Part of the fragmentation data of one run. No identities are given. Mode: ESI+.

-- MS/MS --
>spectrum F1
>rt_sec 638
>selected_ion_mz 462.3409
105.069  12
107.090  10
109.098  6
111.115  9
122.099  8
125.129  7
135.119  17
137.132  16
143.039  6
146.108  8
149.135  11
160.079  6
164.080  13
170.967  6
181.080  8
185.132  7
188.149  6
191.183  7
195.163  7
196.861  6
197.084  7
199.152  8
213.165  10
223.072  8
229.192  8
235.237  7
255.206  9
285.279  8
293.096  11
367.332  6
368.346  6
415.408  11
445.123  9
447.294  8
460.429  10
462.347  100

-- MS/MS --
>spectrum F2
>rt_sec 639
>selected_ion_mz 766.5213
95.087  21
109.100  9
117.076  11
119.084  14
135.114  7
137.095  6
161.129  7
164.013  10
183.859  7
184.075  73
184.883  9
185.077  17
186.077  10
189.157  10
265.258  17
265.828  8
266.263  6
269.222  14
308.296  10
336.070  7
339.286  11
340.295  13
361.264  7
418.725  7
625.213  8
625.302  8
625.520  100
626.010  7
626.516  47
626.757  7
627.534  9
628.334  9
629.503  7
727.464  8
729.700  9
764.570  9

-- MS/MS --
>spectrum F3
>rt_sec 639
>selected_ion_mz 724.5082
97.067  23
107.086  15
109.095  12
122.101  14
133.106  17
146.997  18
160.119  16
184.080  15
243.232  17
261.232  22
263.251  16
264.248  12
279.266  12
280.327  17
287.287  16
293.296  17
306.281  15
313.280  16
319.263  13
335.261  34
336.263  15
337.275  100
338.279  32
360.266  15
364.263  14
388.263  30
461.279  14
479.249  14
542.489  37
543.506  17
583.505  24
587.465  12
666.482  67
667.486  24
668.499  12
721.286  13

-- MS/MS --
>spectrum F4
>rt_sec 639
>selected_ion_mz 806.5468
78.003  5
123.120  8
146.981  5
162.906  3
164.007  6
184.075  100
185.081  16
186.074  6
294.940  3
319.267  5
524.306  4
546.258  4
599.485  8
600.480  3
619.484  8
621.481  6
622.487  3
623.535  7
638.764  4
665.506  3
742.788  3
744.653  9
745.477  10
746.480  6
747.483  6
762.600  5
763.517  5
801.480  3
803.649  3
804.354  4
804.549  16

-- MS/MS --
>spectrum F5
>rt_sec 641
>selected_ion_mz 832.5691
111.081  16
183.902  3
184.073  100
186.017  5
213.926  5
261.260  8
279.279  10
341.228  4
526.248  8
559.502  4
645.493  12
666.485  8
772.504  4
778.522  7
818.495  8
828.589  6
830.542  10

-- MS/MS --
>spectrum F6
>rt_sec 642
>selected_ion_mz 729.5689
125.003  6
146.980  8
165.121  4
184.029  5
184.073  100
185.073  10
263.234  6
278.213  3
286.256  5
308.285  5
324.872  4
336.259  4
337.270  4
339.286  3
386.183  5
388.272  6
542.495  4
544.500  5
545.523  5
666.479  6
667.476  11
668.493  12
669.497  8
670.489  5
670.551  5
687.457  5
689.450  3
725.505  4
726.426  3
727.566  6
729.559  6

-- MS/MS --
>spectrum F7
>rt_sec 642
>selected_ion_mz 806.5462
146.979  13
184.073  100
185.068  11
387.281  10
477.431  13
524.302  9
600.518  8
621.476  5
669.532  6
745.478  13
746.053  6
746.476  8
747.759  5
803.552  5
804.540  14
806.548  11

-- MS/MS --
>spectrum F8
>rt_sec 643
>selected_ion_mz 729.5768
184.073  100
185.045  6
185.075  14
186.080  8
270.069  10
281.270  12
336.271  14
337.281  9
338.286  22
507.553  12
522.543  15
542.482  8
542.612  14
543.034  18
543.506  10
544.497  11
545.517  11
546.170  5
546.491  10
591.487  9
666.466  12
667.505  15
668.483  6
668.515  12
669.503  10
689.463  7
712.588  11
726.616  7
727.549  11
727.715  10

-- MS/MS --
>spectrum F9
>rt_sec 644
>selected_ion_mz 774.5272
109.067  12
121.101  9
131.089  12
135.117  13
137.133  10
141.127  11
143.084  9
149.134  16
155.010  9
156.077  11
163.145  11
164.009  10
165.007  9
171.084  9
171.119  15
175.142  11
176.148  11
185.081  18
216.935  8
264.236  13
305.295  11
354.277  11
359.258  16
361.274  18
385.273  100
386.274  17
387.170  9
387.281  14
390.273  32
391.278  11
482.281  13
633.542  10
634.521  11
719.481  11
730.481  13
772.617  11

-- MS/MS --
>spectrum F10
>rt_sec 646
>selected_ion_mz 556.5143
119.094  18
121.106  16
135.079  11
165.165  11
224.068  10
226.249  13
243.093  10
248.247  14
252.266  26
253.273  12
256.264  19
256.310  11
264.268  100
265.264  18
271.237  12
273.261  11
282.279  63
283.292  21
284.319  16
290.267  10
300.288  40
301.290  11
318.304  17
359.185  12
418.367  9
438.424  11
455.354  13
495.566  15
503.516  11
506.496  15
513.402  10
514.425  10
536.511  12
537.916  12
538.520  28
554.384  12

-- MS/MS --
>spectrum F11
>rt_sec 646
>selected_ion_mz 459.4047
95.083  63
111.042  60
120.086  55
131.057  66
131.086  100
135.116  68
143.105  62
147.115  67
149.026  69
149.133  60
159.112  71
165.165  79
181.080  47
209.017  48
235.048  52
239.147  44
253.187  77
277.183  56
277.289  69
283.241  49
284.269  59
297.284  73
343.215  59
359.350  86
367.330  74
375.868  55
393.375  51
411.349  48
415.323  88
417.083  77
426.364  59
432.321  63
441.373  45
443.330  55
457.206  63
457.308  45

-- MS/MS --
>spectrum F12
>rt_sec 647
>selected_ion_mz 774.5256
107.082  5
109.105  6
119.089  4
121.104  5
133.101  5
135.112  5
143.085  5
145.995  4
158.107  4
159.116  6
161.134  6
164.006  6
175.148  8
184.073  14
189.126  3
189.163  3
203.180  4
213.168  5
305.282  9
354.277  4
360.282  4
361.273  14
362.280  6
379.290  4
385.273  100
386.278  27
387.286  8
390.277  23
391.276  6
414.270  9
416.295  4
464.309  5
595.466  5
633.521  6
635.530  4
719.449  4

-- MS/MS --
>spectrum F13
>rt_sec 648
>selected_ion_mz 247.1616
91.055  9
95.085  9
105.049  15
107.060  8
108.062  10
124.087  100
125.086  9
126.072  12
133.100  12
134.097  14
136.091  15
137.065  13
138.056  11
144.811  7
148.083  27
149.065  7
149.092  18
150.101  10
163.099  10
165.111  7
175.115  13
178.037  12
183.076  12
187.125  7
200.119  5
205.125  5
206.103  5
218.096  9
232.085  9

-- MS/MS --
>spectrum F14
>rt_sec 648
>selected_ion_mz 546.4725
124.091  39
124.115  38
138.908  35
163.147  36
173.058  37
184.078  44
184.164  41
216.926  47
217.198  49
219.204  36
228.176  38
230.751  53
235.026  44
242.225  45
270.252  74
279.163  45
285.255  38
291.230  35
298.282  56
328.199  47
343.171  46
347.335  48
372.299  44
391.256  47
410.297  55
456.407  50
457.805  54
458.431  38
488.324  38
499.446  100
501.434  53
502.084  35
503.350  38
543.399  44
544.368  49
544.478  50

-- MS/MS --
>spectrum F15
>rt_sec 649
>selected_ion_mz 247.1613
107.061  7
122.068  4
123.876  5
124.000  5
124.087  100
125.068  7
125.089  13
136.083  8
148.088  18
149.089  3
161.099  6
163.094  5
164.024  4
165.111  5
167.110  4
171.071  3
187.980  3
189.102  5
205.105  5
205.131  4

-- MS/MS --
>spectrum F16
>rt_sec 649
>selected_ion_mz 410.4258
112.110  15
126.123  24
127.074  16
137.100  17
137.135  16
138.135  21
140.143  31
149.134  18
156.151  18
158.154  100
159.156  42
164.922  16
165.116  19
168.098  14
177.165  15
186.179  16
186.886  20
187.188  23
190.107  18
225.884  14
226.016  15
256.163  15
280.303  43
282.321  16
294.234  18
298.320  20
301.147  28
312.268  16
312.324  26
321.199  23
329.314  22
363.338  15
371.260  19
408.145  15
408.346  14
408.427  18

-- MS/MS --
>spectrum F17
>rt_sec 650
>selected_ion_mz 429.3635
129.073  5
132.099  5
135.082  19
135.114  5
137.095  7
139.076  5
149.097  9
151.111  5
158.964  6
161.059  4
163.110  13
164.086  17
164.119  7
165.091  100
165.160  5
166.094  12
173.092  5
177.092  24
177.127  6
178.094  5
191.110  6
201.129  8
205.124  12
215.147  7
219.140  9
219.172  4
235.240  5
244.941  6
247.212  5
255.108  5
261.184  5
270.164  6
289.217  7
298.041  5
412.261  4
427.313  6

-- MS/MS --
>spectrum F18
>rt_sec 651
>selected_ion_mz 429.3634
109.098  7
110.101  4
119.092  11
121.064  4
124.120  6
129.075  4
137.098  7
137.132  6
149.096  11
151.106  5
151.149  5
155.146  5
159.122  5
161.135  5
163.112  17
163.144  6
164.084  17
165.091  100
166.094  8
175.113  14
176.117  5
177.088  7
177.176  5
178.092  5
185.097  4
191.107  15
202.141  4
205.122  20
206.125  9
219.142  8
242.164  5
293.166  5
345.204  5
371.264  5
387.274  5
427.337  5

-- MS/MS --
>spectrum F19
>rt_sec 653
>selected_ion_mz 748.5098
95.085  9
109.103  8
111.117  7
115.071  7
124.089  9
146.101  6
161.131  6
163.115  7
164.006  6
175.107  6
187.114  7
195.115  6
201.159  7
211.221  9
213.165  6
216.929  7
221.140  8
237.165  8
266.288  10
279.274  8
359.258  8
361.267  10
363.296  8
364.262  22
384.099  7
385.117  6
385.148  6
385.273  100
386.277  31
450.428  8
547.473  6
568.500  7
607.511  12
608.510  6
702.385  9
746.844  15

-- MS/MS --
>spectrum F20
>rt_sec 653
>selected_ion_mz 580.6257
109.102  11
122.092  9
124.084  13
135.054  11
139.111  10
154.095  9
197.017  10
241.279  13
242.947  11
244.101  10
254.286  100
255.288  14
257.297  11
262.954  12
282.274  10
282.315  64
282.829  9
283.320  19
284.326  10
288.959  10
301.150  10
311.351  9
313.298  9
324.991  12
367.195  10
375.093  10
383.176  10
403.088  9
484.137  10
492.545  19
494.566  9
511.563  14
521.578  9
577.504  21
578.507  11
578.617  9

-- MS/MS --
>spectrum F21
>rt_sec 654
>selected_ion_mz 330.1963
107.062  10
121.077  9
124.087  48
125.069  15
135.001  12
136.093  13
148.089  22
149.071  18
149.092  12
149.131  18
163.099  11
165.115  100
166.113  10
172.084  10
189.116  7
203.145  14
207.124  10
213.115  7
213.153  9
216.174  13
218.143  12
229.776  13
230.139  33
233.936  11
240.267  11
255.171  13
263.160  11
264.132  17
273.139  11
275.118  10
293.103  9
293.150  10
298.042  12
302.206  12
303.140  10
328.297  8

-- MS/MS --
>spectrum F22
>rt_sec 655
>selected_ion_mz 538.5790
122.028  17
132.106  21
142.937  13
155.136  14
172.084  17
181.088  15
184.207  17
190.058  13
208.075  20
208.945  24
212.245  14
216.919  13
254.285  70
255.047  14
258.273  14
264.268  17
268.304  16
270.301  13
282.318  100
283.316  31
286.011  13
310.347  24
365.361  14
382.349  24
383.348  13
392.429  14
393.185  13
394.452  15
450.526  16
482.528  20
492.552  26
494.583  17
499.215  13
520.589  24
535.350  13
536.610  26

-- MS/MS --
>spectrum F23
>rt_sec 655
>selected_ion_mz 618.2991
99.091  9
115.061  9
150.101  10
168.181  8
169.103  8
176.978  7
206.898  9
222.867  9
241.289  7
295.179  8
315.055  9
318.142  7
330.878  10
333.067  66
334.076  15
335.066  22
336.066  11
339.172  8
347.091  8
356.075  7
371.344  7
428.156  7
431.367  7
486.564  8
497.506  7
512.316  7
521.226  100
521.448  8
522.102  9
522.226  54
523.224  44
524.222  20
525.241  7
562.250  12
572.468  7
577.275  15

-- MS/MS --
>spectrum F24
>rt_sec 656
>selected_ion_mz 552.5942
124.085  23
125.110  12
150.050  16
155.141  14
218.913  14
223.063  14
226.252  33
230.138  16
240.274  14
242.046  12
249.144  12
253.098  14
254.284  77
255.282  21
262.252  14
268.300  36
269.263  12
272.312  14
275.052  14
277.180  17
282.315  100
283.322  22
312.971  12
335.316  14
338.374  15
413.259  14
464.513  16
465.529  12
466.528  13
467.393  13
492.565  12
495.573  24
511.381  14
521.583  15
550.628  52
552.601  40

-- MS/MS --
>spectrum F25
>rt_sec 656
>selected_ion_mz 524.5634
110.070  13
137.095  11
138.100  15
139.034  14
148.983  12
175.963  12
185.990  13
206.941  15
221.013  16
222.220  11
223.185  13
226.246  15
232.206  14
238.247  12
240.203  13
249.801  12
250.252  68
251.226  11
254.283  100
255.291  21
264.267  19
268.264  12
270.995  13
271.324  15
275.128  12
282.317  25
283.322  20
312.303  14
405.278  14
437.505  14
440.834  16
492.557  26
504.413  12
521.339  11
521.575  17
522.593  61

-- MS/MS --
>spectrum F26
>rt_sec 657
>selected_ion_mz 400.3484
91.898  59
101.066  49
121.007  49
121.106  86
123.078  44
123.116  73
124.086  55
148.984  91
163.152  82
172.134  70
174.146  54
186.129  98
205.174  59
233.071  73
236.146  56
245.181  75
247.127  48
252.116  46
259.087  62
259.189  65
265.190  46
275.111  73
283.294  100
319.168  91
320.113  66
335.181  44
343.175  52
355.213  47
358.202  46
359.260  55
382.356  47
384.326  54
385.012  48
385.285  51
385.332  59
398.260  56

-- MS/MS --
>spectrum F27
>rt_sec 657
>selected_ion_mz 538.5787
102.076  19
117.059  17
140.117  14
147.091  14
158.964  24
164.119  15
175.152  14
186.112  16
214.101  13
216.979  13
218.919  13
226.261  20
250.974  14
254.285  100
255.292  20
256.233  13
257.084  14
263.248  18
272.286  17
281.927  15
282.318  69
286.277  13
296.330  12
325.371  15
381.152  14
382.355  67
383.343  14
408.463  15
410.362  17
421.427  17
474.400  18
483.381  14
483.524  13
492.551  21
493.561  29
536.580  26

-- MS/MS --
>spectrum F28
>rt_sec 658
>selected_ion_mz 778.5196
119.081  6
146.983  20
147.050  6
151.111  7
171.113  6
183.787  6
184.074  100
201.130  6
226.955  7
232.146  5
235.179  5
251.182  5
288.279  5
304.274  6
319.228  6
336.263  6
355.076  5
385.280  15
386.279  11
390.277  13
391.285  8
463.220  5
494.564  9
573.483  6
595.470  9
597.484  7
611.533  6
637.564  6
639.277  6
693.987  6
719.459  12
720.458  8
720.908  7
774.562  5
775.897  8
778.529  16

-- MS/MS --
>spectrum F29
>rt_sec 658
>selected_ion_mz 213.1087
93.058  41
108.070  40
118.059  46
122.055  45
122.086  42
132.069  38
132.085  39
141.058  37
145.085  71
146.079  39
148.086  32
154.110  44
155.068  35
158.095  39
166.140  36
169.073  47
171.089  57
172.092  38
173.095  100
174.101  50
175.065  19
175.097  43
176.061  34
182.101  60
183.100  60
184.074  48
196.078  48
198.100  50
199.074  66

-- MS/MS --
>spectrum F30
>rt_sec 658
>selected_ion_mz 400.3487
109.100  55
130.975  85
148.985  85
151.111  66
158.969  81
165.009  51
172.139  82
173.108  80
173.131  56
200.105  38
204.175  56
225.194  80
233.067  49
234.061  51
235.194  37
253.038  78
259.202  100
298.159  46
299.155  38
311.204  62
315.155  79
335.265  51
343.214  45
356.022  38
357.209  71
373.227  57
384.314  54
384.357  46
385.328  41
394.274  38
397.328  66
398.224  39
398.486  50

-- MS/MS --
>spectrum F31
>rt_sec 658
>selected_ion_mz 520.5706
98.106  11
120.987  12
124.089  10
162.057  10
193.016  12
193.107  10
198.855  10
207.218  11
226.255  12
229.189  9
251.157  10
254.293  16
263.199  13
266.240  10
268.285  11
270.321  11
271.089  13
282.320  26
294.275  11
310.324  12
333.211  13
407.832  10
422.444  10
427.383  12
429.350  11
433.409  10
441.815  9
472.419  15
474.352  15
475.357  9
477.827  11
482.092  11
482.301  10
518.485  12
518.558  13
520.578  100

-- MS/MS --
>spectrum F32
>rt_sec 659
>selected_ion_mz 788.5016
120.963  29
133.097  19
137.021  21
137.097  19
164.009  41
164.917  16
166.104  22
177.120  18
179.984  19
184.074  100
185.079  24
186.126  16
226.958  20
238.907  25
316.222  17
342.862  21
357.186  20
433.314  18
459.428  16
494.562  21
496.571  16
645.480  18
647.502  45
648.511  40
666.507  21
667.462  17
668.503  18
726.599  17
727.566  23
729.576  20
732.350  16
745.483  18
746.396  16
747.518  16
747.717  19
784.571  16

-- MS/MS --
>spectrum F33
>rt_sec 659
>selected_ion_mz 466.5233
118.966  56
127.144  60
135.003  71
140.148  66
148.941  69
168.083  58
170.157  62
174.999  53
177.022  57
186.995  73
212.109  59
216.976  88
239.104  60
242.275  78
245.271  51
254.283  51
261.129  59
265.216  77
267.107  50
269.161  100
271.191  64
272.046  57
280.040  49
282.318  63
292.218  80
335.254  63
338.345  81
343.226  60
345.348  49
398.153  88
423.237  48
424.461  52
427.255  63
452.355  55
464.140  49
464.843  74

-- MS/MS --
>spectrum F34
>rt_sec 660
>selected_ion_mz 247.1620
104.057  7
107.060  8
108.064  13
110.061  4
120.060  4
121.073  5
122.101  5
123.092  13
124.057  7
124.087  100
125.090  14
127.014  4
130.061  4
134.105  6
144.080  6
146.075  5
146.099  5
148.088  20
149.097  6
150.114  5
153.070  5
163.096  5
164.086  6
165.114  7
180.080  7
186.139  3
187.097  4
189.094  3
189.116  3
190.102  5
201.113  4
202.146  7
203.110  4
204.116  4
205.085  3
205.117  4

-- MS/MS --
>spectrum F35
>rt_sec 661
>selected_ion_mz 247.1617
95.065  5
107.061  13
108.057  3
108.078  3
109.089  4
115.060  5
117.061  6
124.087  100
125.087  10
130.061  4
133.060  5
136.085  4
139.097  5
147.083  4
148.087  20
149.092  7
150.059  4
150.101  5
159.086  3
160.101  4
162.929  3
163.099  5
163.139  4
165.126  4
166.111  4
170.102  6
172.084  4
188.114  5
189.121  7
190.099  4
191.021  4
204.127  4
205.065  4
221.113  4
232.100  4
245.056  3

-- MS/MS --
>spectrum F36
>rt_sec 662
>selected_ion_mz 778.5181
95.085  6
99.083  6
114.100  8
120.094  6
135.003  7
137.079  9
146.984  9
159.079  7
184.074  100
185.076  6
188.149  7
254.140  9
254.827  7
259.249  6
332.188  6
353.004  6
382.141  6
386.276  19
387.281  8
413.254  6
444.078  6
469.096  6
494.566  6
500.316  6
520.353  6
595.460  12
596.379  7
715.514  8
718.122  6
719.462  16
720.466  6
721.463  10
751.570  8
774.868  9
775.886  12
776.896  6

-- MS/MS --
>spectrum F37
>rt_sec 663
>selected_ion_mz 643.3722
124.082  57
152.093  80
163.099  78
166.101  66
198.860  49
231.062  73
252.918  56
254.835  62
266.860  77
282.314  66
289.123  50
305.245  60
317.184  100
317.213  59
323.140  66
323.183  56
329.230  56
331.920  70
332.830  50
352.889  54
363.265  93
370.229  68
413.275  54
469.398  56
470.367  69
477.375  88
521.251  74
521.578  92
569.303  49
575.464  67
583.409  60
598.547  71
599.438  49
640.574  57
641.504  62
641.575  51

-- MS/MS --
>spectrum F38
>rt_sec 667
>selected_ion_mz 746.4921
124.091  24
145.995  23
165.090  17
184.078  18
225.107  25
240.230  17
276.881  17
279.275  17
280.133  26
280.283  19
328.271  19
359.259  31
363.286  16
364.262  45
364.316  21
365.274  22
373.677  25
375.335  17
380.910  17
385.271  100
386.275  28
387.294  17
388.257  24
426.910  18
465.250  19
479.049  21
545.519  16
601.515  20
602.518  18
603.514  28
606.214  21
607.504  23
609.523  25
703.456  18
704.647  25
742.592  19

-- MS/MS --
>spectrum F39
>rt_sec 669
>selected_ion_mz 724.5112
109.102  4
119.085  7
121.099  8
129.055  5
133.097  9
134.107  4
146.104  6
146.986  4
159.116  5
163.151  5
165.103  5
175.151  4
177.160  4
183.118  4
187.147  4
199.146  6
203.177  12
204.191  4
266.282  4
269.228  9
279.269  13
280.275  7
287.235  5
361.274  100
362.275  18
364.262  19
399.400  4
432.781  4
442.518  4
542.489  7
544.492  6
583.507  4
585.516  4
666.484  13
667.493  9
668.494  10

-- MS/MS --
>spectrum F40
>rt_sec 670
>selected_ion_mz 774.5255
109.098  15
121.099  15
124.086  15
143.089  14
164.005  39
171.118  35
184.077  18
191.178  17
198.864  14
199.150  16
201.164  17
230.124  17
247.168  17
256.820  19
326.118  14
361.276  22
385.276  100
386.273  36
390.277  28
407.355  15
487.223  15
488.235  16
494.562  16
543.131  14
552.443  14
562.734  19
596.473  15
630.502  15
656.515  14
663.006  20
713.459  15
719.461  21
728.499  16
729.474  26
771.499  16
772.521  22

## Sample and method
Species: Homo sapiens
Acquired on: maXis
Run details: extract: ethyl acetate then methanol; material: sputum; clinical group: cystic fibrosis; method: maXis qTOF, positive mode
Project: 4y longitudinal
MassIVE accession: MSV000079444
